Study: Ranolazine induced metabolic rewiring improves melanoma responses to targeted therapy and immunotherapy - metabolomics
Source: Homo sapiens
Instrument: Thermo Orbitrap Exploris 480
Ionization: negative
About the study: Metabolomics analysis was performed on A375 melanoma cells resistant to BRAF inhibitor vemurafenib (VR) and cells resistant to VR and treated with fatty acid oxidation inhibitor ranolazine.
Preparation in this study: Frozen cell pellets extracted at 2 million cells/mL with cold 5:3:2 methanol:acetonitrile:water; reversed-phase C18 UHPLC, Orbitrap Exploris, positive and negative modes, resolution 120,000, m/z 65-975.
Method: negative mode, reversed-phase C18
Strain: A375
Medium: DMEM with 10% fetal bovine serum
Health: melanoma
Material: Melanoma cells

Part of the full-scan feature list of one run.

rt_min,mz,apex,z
0.58,191.020,8.1e6,-
0.58,275.017,2.2e6,-
0.58,436.966,8.9e5,-
0.59,136.892,7.0e5,-
0.60,133.014,2.2e7,1
0.60,166.975,3.5e6,1
0.60,282.963,3.4e6,1
0.60,134.895,2.1e6,-
0.60,115.004,1.3e6,-
0.60,264.952,1.0e6,-
0.60,96.970,1.3e8,-
0.60,184.986,2.1e7,1
0.60,132.030,2.4e6,1
0.60,196.895,1.9e6,-
0.60,426.022,1.6e6,-
0.60,603.966,7.6e5,-
0.61,191.020,2.1e7,-
0.61,174.041,7.6e6,1
0.61,606.074,3.3e6,-
0.61,259.022,2.4e6,-
0.61,98.974,1.2e6,-
0.61,188.056,8.5e5,-
0.61,505.989,4.4e6,1
0.61,178.940,1.1e6,-
0.61,306.077,1.2e6,1
0.62,132.030,3.6e6,-
0.62,192.023,1.6e6,-
0.62,356.999,1.2e6,-
0.62,111.009,1.2e6,-
0.62,96.970,2.0e8,1
0.62,194.946,1.2e8,1
0.62,176.936,8.1e7,1
0.62,132.946,3.7e7,-
0.62,292.923,3.5e7,-
0.62,78.959,2.4e7,-
0.62,390.900,7.4e6,-
0.62,229.012,6.2e6,1
0.62,273.038,3.8e6,1
0.62,158.925,3.1e6,-
0.62,168.991,2.9e6,-
0.62,488.877,2.7e6,-
0.62,326.989,2.4e6,-
0.62,266.968,2.2e6,-
0.62,244.023,1.6e6,-
0.62,586.854,1.3e6,-
0.62,294.928,9.9e5,-
0.62,128.035,9.2e5,-
0.63,96.970,1.9e8,1
0.63,146.046,1.1e7,1
0.63,202.079,2.6e6,1
0.63,227.401,1.1e6,-
0.63,134.943,1.5e7,-
0.63,314.905,8.8e6,-
0.63,412.882,7.5e6,-
0.63,132.030,3.3e6,-
0.63,117.019,1.1e6,-
0.64,94.925,2.4e7,-
0.64,154.928,2.0e7,-
0.64,216.928,8.3e6,-
0.64,156.925,7.3e6,-
0.64,274.887,5.1e6,-
0.64,198.918,2.6e6,-
0.64,136.918,1.6e6,-
0.64,163.840,1.5e6,-
0.64,217.030,1.1e6,-
0.64,212.887,9.8e6,-
0.64,214.884,6.5e6,-
0.64,270.846,5.0e6,-
0.64,272.843,4.8e6,-
0.64,330.801,4.1e6,-
0.64,328.804,3.6e6,-
0.64,215.033,3.5e6,-
0.64,332.798,1.7e6,-
0.64,165.837,1.6e6,-
0.64,162.842,1.0e6,-
0.65,270.798,1.7e7,-
0.65,152.884,9.6e6,-
0.65,210.842,8.0e6,-
0.65,326.760,7.3e6,-
0.65,502.633,6.4e6,-
0.65,208.845,6.1e6,-
0.65,444.674,5.6e6,-
0.65,328.757,5.4e6,-
0.65,272.795,5.1e6,-
0.65,500.635,4.8e6,-
0.65,442.677,4.7e6,-
0.65,504.630,4.3e6,-
0.65,384.718,4.3e6,-
0.65,386.715,3.9e6,-
0.65,446.671,3.7e6,-
0.65,324.763,3.4e6,-
0.65,154.881,3.3e6,-
0.65,234.869,2.9e6,-
0.65,388.760,2.8e6,-
0.65,330.754,2.5e6,-
0.65,388.712,2.4e6,-
0.65,528.656,1.9e6,-
0.65,586.615,1.9e6,-
0.65,468.700,1.9e6,-
0.65,386.763,1.8e6,-
0.65,644.573,1.8e6,-
0.65,390.757,1.8e6,-
0.65,382.721,1.7e6,-
0.65,440.680,1.7e6,-
0.65,448.668,1.6e6,-
0.65,526.659,1.5e6,1
0.65,584.618,1.4e6,-
0.65,470.697,1.4e6,-
0.65,498.639,1.4e6,-
0.65,646.570,1.1e6,-
0.65,588.612,9.7e5,-
0.65,412.739,9.5e5,-
0.65,497.679,9.0e5,-
0.65,274.792,8.6e5,-
0.65,498.678,8.3e5,-
0.65,760.491,8.0e5,-
0.65,466.703,7.9e5,-
0.65,439.720,7.8e5,-
0.65,408.745,7.8e5,-
0.65,506.674,7.2e5,-
0.65,92.928,9.7e7,-
0.65,268.801,2.9e7,-
0.65,266.804,1.8e7,-
0.65,150.887,9.1e6,-
0.65,560.591,5.1e6,-
0.65,212.839,4.3e6,-
0.65,558.594,3.4e6,-
0.65,564.585,2.2e6,-
0.65,352.783,2.2e6,-
0.65,236.866,1.8e6,-
0.65,410.742,1.8e6,-
0.65,350.786,1.8e6,-
0.65,284.775,1.8e6,-
0.65,294.824,1.4e6,-
0.65,227.399,1.3e6,-
0.65,354.780,9.6e5,-
0.65,214.836,8.6e5,-
0.65,108.902,8.3e5,-
0.66,292.845,5.3e6,-
0.66,290.848,4.8e6,-
0.66,89.024,2.8e6,-
0.66,294.842,2.8e6,-
0.66,278.830,2.7e6,-
0.66,232.890,2.3e6,-
0.66,374.848,2.0e6,-
0.66,276.833,2.0e6,-
0.66,234.887,1.9e6,-
0.66,372.851,1.7e6,-
0.66,146.983,7.8e5,-
0.66,116.972,2.5e7,1
0.66,102.957,7.9e6,-
0.66,306.077,5.1e6,1
0.66,316.890,3.4e6,-
0.66,314.893,3.2e6,-
0.66,256.934,2.5e6,-
0.66,104.954,2.4e6,-
0.66,396.896,2.2e6,-
0.66,328.059,1.8e6,-
0.66,324.922,1.7e6,-
0.66,258.931,1.5e6,-
0.66,171.027,1.4e6,-
0.66,258.913,1.3e6,-
0.66,326.919,1.3e6,-
0.66,478.899,1.1e6,-
0.66,480.896,9.3e5,-
0.66,244.916,7.5e5,-
0.66,141.017,5.6e7,1
0.66,280.979,6.7e6,-
0.66,338.937,4.5e6,-
0.66,348.966,3.5e6,-
0.66,420.940,3.2e6,1
0.66,178.973,2.7e6,-
0.66,340.934,2.6e6,-
0.66,266.963,2.6e6,-
0.66,181.072,2.6e6,-
0.66,282.976,2.0e6,-
0.66,112.986,2.0e6,-
0.66,406.925,1.9e6,-
0.66,502.944,1.9e6,1
0.66,198.976,1.7e6,-
0.66,584.947,1.4e6,-
0.66,408.922,1.1e6,-
0.66,164.957,9.6e5,-
0.66,570.931,9.1e5,-
0.66,87.009,8.6e5,-
0.66,488.928,8.6e5,-
0.66,334.951,8.3e5,-
0.66,340.916,8.3e5,-
0.66,560.902,8.2e5,-
0.66,422.919,7.8e5,-
0.66,546.887,7.2e5,-
0.67,362.982,8.6e6,1
0.67,444.985,6.4e6,1
0.67,526.988,3.8e6,1
0.67,430.969,3.0e6,1
0.67,282.958,2.5e6,-
0.67,512.972,1.9e6,-
0.67,594.975,1.5e6,-
0.67,260.976,1.3e6,-
0.67,350.963,1.2e6,-
0.67,446.964,1.2e6,-
0.67,586.944,1.1e6,-
0.67,666.950,8.7e5,-
0.68,116.972,1.5e7,-
0.68,83.025,2.0e6,-
0.68,364.961,1.6e6,-
0.68,662.102,1.0e6,-
0.68,676.978,8.4e5,-
0.69,141.017,8.2e7,1
0.69,218.103,7.0e6,-
0.69,243.062,3.2e6,-
0.69,300.107,2.1e6,-
0.69,116.072,1.7e6,-
0.69,245.078,1.5e6,-
0.69,215.092,1.1e6,-
0.69,382.110,1.0e6,-
0.69,280.078,8.0e5,-
0.69,326.111,4.5e6,-
0.69,212.090,4.1e6,-
0.69,130.087,3.1e6,-
0.69,180.067,3.0e6,-
0.69,608.991,2.3e6,1
0.69,112.986,2.2e6,-
0.69,302.066,1.7e6,-
0.69,690.994,1.5e6,1
0.69,276.992,1.5e6,1
0.69,294.094,1.1e6,-
0.69,362.081,1.0e6,-
0.69,444.084,8.0e5,-
0.69,528.967,7.5e5,-
0.69,772.997,7.1e5,1
0.70,263.097,1.1e6,-
0.70,387.026,2.9e7,-
0.70,223.020,1.4e7,-
0.70,373.010,1.1e7,1
0.70,291.007,1.0e7,1
0.70,455.014,8.5e6,1
0.70,537.017,6.4e6,1
0.70,209.004,3.5e6,-
0.70,320.997,1.2e6,-
0.70,634.994,1.0e6,-
0.70,470.988,9.7e5,-
0.70,388.984,9.1e5,-
0.70,141.017,8.8e7,1
0.70,127.001,2.1e7,1
0.70,619.020,4.5e6,1
0.70,701.023,2.7e6,1
0.70,358.995,2.3e6,-
0.70,440.998,2.2e6,1
0.70,605.004,1.1e6,1
0.70,552.991,1.1e6,-
0.70,731.013,9.3e5,-
0.70,687.007,8.1e5,1
0.71,715.039,4.8e6,1
0.71,523.001,1.8e6,1
0.71,551.032,1.4e7,1
0.71,633.035,8.4e6,1
0.71,388.030,3.1e6,1
0.71,567.006,2.1e6,1
0.71,649.010,1.6e6,1
0.71,797.042,1.4e6,1
0.71,783.026,1.0e6,1
0.72,305.023,3.2e7,1
0.72,469.029,2.0e7,1
0.72,485.003,2.2e6,1
0.72,403.000,2.2e6,1
0.72,224.023,9.9e5,-
0.72,903.006,7.6e5,-
0.73,227.400,8.2e5,-
0.73,821.003,1.1e6,-
0.73,157.123,8.3e5,-
0.74,724.984,1.0e6,-
0.74,495.006,8.7e5,-
0.75,345.016,5.0e6,-
0.75,427.019,3.9e6,-
0.75,509.022,2.2e6,1
0.75,739.000,1.6e6,-
0.75,806.987,7.2e5,-
0.76,127.001,1.6e7,-
0.76,560.978,1.4e6,-
0.76,591.025,7.4e5,1
0.76,574.994,3.0e6,1
0.76,656.997,2.3e6,1
0.76,413.003,1.5e6,1
0.77,642.981,1.1e6,1
0.77,113.022,1.0e6,-
0.79,181.009,3.8e6,1
0.79,142.020,2.8e6,-
0.79,331.000,1.6e6,1
0.79,248.997,8.8e5,-
0.79,99.006,4.5e6,-
0.79,478.975,9.9e5,-
0.80,263.013,3.1e6,1
0.80,492.991,2.4e6,1
0.80,614.986,9.4e5,-
0.80,680.958,7.6e5,1
0.80,410.987,2.7e6,1
0.80,532.983,1.1e6,-
0.80,598.955,7.2e5,-
0.82,396.972,1.0e6,-
0.83,450.980,9.2e5,1
0.84,181.009,3.1e6,-
0.84,246.981,2.5e6,1
0.84,328.984,2.0e6,-
0.84,127.001,8.7e6,-
0.84,368.977,9.3e5,1
0.85,141.017,3.4e7,-
0.86,83.025,2.0e6,-
0.87,286.974,9.4e5,-
0.87,181.009,2.8e6,-
0.88,232.966,8.9e5,-
0.88,314.969,8.1e5,-
0.88,204.971,1.1e6,1
0.89,83.025,2.5e6,-
0.91,127.001,6.0e6,-
0.94,157.123,7.5e5,-
0.95,83.025,2.0e6,-
0.97,157.123,7.2e5,-
0.97,141.017,1.5e7,-
0.99,83.025,2.0e6,-
1.00,181.009,1.2e6,-
1.02,127.001,4.2e6,-
1.04,141.017,1.4e7,1
1.06,83.025,2.2e6,-
1.12,127.001,3.5e6,-
1.12,83.025,2.0e6,-
1.15,141.017,1.1e7,-
1.16,83.025,2.2e6,-
1.18,141.017,8.7e6,1
1.23,141.017,7.2e6,-
1.25,127.001,2.5e6,-
1.29,141.017,5.9e6,-
1.32,83.025,1.8e6,-
1.32,127.001,2.3e6,-
1.32,157.123,7.1e5,-
1.35,127.001,2.1e6,-
1.41,83.025,1.8e6,-
1.43,116.929,9.3e5,-
1.43,83.025,2.0e6,-
1.44,127.001,1.7e6,-
1.47,83.025,1.9e6,-
1.50,116.929,8.8e5,-
1.52,116.929,9.7e5,-
1.55,141.017,3.6e6,-
1.55,83.025,2.1e6,-
1.55,235.974,7.8e5,1
1.59,234.976,9.8e5,-
1.61,83.025,2.0e6,-
1.63,83.025,2.0e6,-
1.65,83.025,2.0e6,-
1.66,83.025,2.0e6,-
1.66,127.001,1.3e6,-
1.69,141.017,3.1e6,-
1.70,157.123,7.1e5,-
1.70,83.025,1.9e6,-
1.77,203.083,3.0e6,1
1.78,273.134,7.5e5,1
1.79,261.134,9.7e5,1
1.79,289.129,7.1e5,1
1.79,157.087,9.0e5,1
1.80,224.919,1.4e6,1
1.80,215.129,8.7e5,1
1.81,269.103,1.0e7,1
1.81,315.109,4.7e6,1
1.81,329.124,4.1e6,1
1.81,221.082,1.3e6,1
1.81,305.080,1.6e6,1
1.82,257.140,1.0e6,1
1.82,248.080,2.6e6,2
1.83,171.103,3.2e6,1
1.83,83.025,2.6e6,1
1.83,185.118,9.6e5,1
1.84,299.045,2.2e6,-
1.84,187.134,7.6e5,1
1.84,331.140,1.6e6,1
1.84,317.124,1.2e6,1
1.84,275.054,9.6e5,-
1.85,271.119,9.5e5,1
1.85,329.161,8.4e5,1
1.85,501.665,7.4e5,2
1.85,207.106,7.4e5,-
1.85,239.078,2.4e7,1
1.85,514.673,9.7e5,2
1.86,286.083,7.0e5,1
1.87,299.099,9.3e6,1
1.87,285.083,7.9e6,1
1.87,240.077,2.3e6,-
1.87,221.067,7.7e5,1
1.87,141.017,6.6e6,-
1.87,300.098,7.7e5,1
1.88,127.001,2.7e6,-
1.88,207.106,8.7e5,-
1.88,112.986,1.4e6,-
1.89,157.123,1.0e6,-
1.92,242.176,4.9e6,1
1.92,315.145,9.4e5,1
1.92,237.098,9.4e5,-
1.92,301.129,7.1e5,1
1.92,315.181,8.8e5,1
1.92,619.289,1.3e6,1
